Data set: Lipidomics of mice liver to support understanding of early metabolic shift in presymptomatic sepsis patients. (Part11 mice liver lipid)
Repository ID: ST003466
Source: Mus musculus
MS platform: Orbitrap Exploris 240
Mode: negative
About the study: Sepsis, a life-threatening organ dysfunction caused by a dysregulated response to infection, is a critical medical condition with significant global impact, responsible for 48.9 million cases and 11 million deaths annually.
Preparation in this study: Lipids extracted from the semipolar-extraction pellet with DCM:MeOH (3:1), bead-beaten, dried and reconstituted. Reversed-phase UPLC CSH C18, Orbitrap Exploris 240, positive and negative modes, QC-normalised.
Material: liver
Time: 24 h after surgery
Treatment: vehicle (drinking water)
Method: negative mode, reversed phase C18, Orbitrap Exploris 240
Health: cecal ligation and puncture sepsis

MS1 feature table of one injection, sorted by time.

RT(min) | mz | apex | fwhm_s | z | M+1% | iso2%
14.77 | 607.328 | 9.1e4 | 11 | 1 | 39 | -
14.77 | 786.401 | 7.4e4 | 4 | - | - | -
14.83 | 1187.251 | 1.7e5 | 5 | 1 | 97 | 103
14.84 | 1405.326 | 2.4e5 | 3 | 1 | 130 | -
14.87 | 1157.167 | 2.3e5 | 7 | 1 | 114 | 106
14.88 | 239.060 | 2.5e5 | 4 | - | - | -
14.88 | 313.078 | 2.1e5 | 4 | 1 | 22 | -
14.88 | 297.047 | 1.4e5 | 3 | - | - | -
14.88 | 224.027 | 1.2e5 | 3 | - | - | -
14.88 | 225.025 | 8.8e4 | 4 | - | - | -
14.91 | 808.612 | 1.9e5 | 5 | 1 | 63 | 22
14.91 | 764.594 | 8.7e4 | 3 | 1 | 46 | -
14.93 | 1337.269 | 8.1e4 | 15 | 1 | 122 | -
15.00 | 1446.953 | 9.1e4 | 5 | - | - | -
15.06 | 696.651 | 1.2e5 | 5 | 1 | 48 | 17
15.07 | 239.060 | 1.7e5 | 4 | - | - | -
15.07 | 313.078 | 1.3e5 | 5 | - | - | -
15.07 | 297.047 | 8.2e4 | 4 | - | - | -
15.08 | 1479.345 | 9.3e4 | 5 | 1 | 115 | -
15.12 | 708.651 | 1.3e5 | 5 | 1 | 56 | -
15.13 | 1395.932 | 9.5e4 | 5 | 1 | 75 | 48
15.17 | 1443.932 | 2.8e5 | 5 | 1 | 89 | 44
15.19 | 1398.235 | 9.6e4 | 5 | 1 | 130 | 99
15.20 | 493.242 | 4.9e5 | 9 | 1 | 27 | -
15.20 | 346.018 | 1.9e5 | 28 | - | - | -
15.20 | 212.911 | 1.1e5 | 13 | - | - | -
15.20 | 805.623 | 1.0e5 | 7 | - | - | -
15.20 | 502.138 | 9.2e4 | 5 | 1 | 26 | 63
15.20 | 873.610 | 9.1e4 | 4 | 1 | 60 | -
15.20 | 1485.920 | 7.6e4 | 5 | 1 | 90 | 38
15.21 | 491.359 | 2.1e5 | 9 | 1 | 30 | 10
15.21 | 723.478 | 1.2e5 | 5 | 2 | 103 | -
15.21 | 219.845 | 1.1e5 | 9 | - | - | -
15.21 | 221.843 | 7.6e4 | 7 | - | - | -
15.25 | 223.028 | 4.9e5 | 4 | - | - | -
15.25 | 239.060 | 1.7e5 | 5 | - | - | -
15.25 | 313.078 | 1.1e5 | 5 | 1 | 22 | -
15.28 | 1473.979 | 3.5e5 | 5 | 1 | 91 | 42
15.28 | 1495.963 | 7.9e4 | 5 | 1 | 91 | 66
15.40 | 1445.947 | 1.1e5 | 5 | 1 | 83 | -
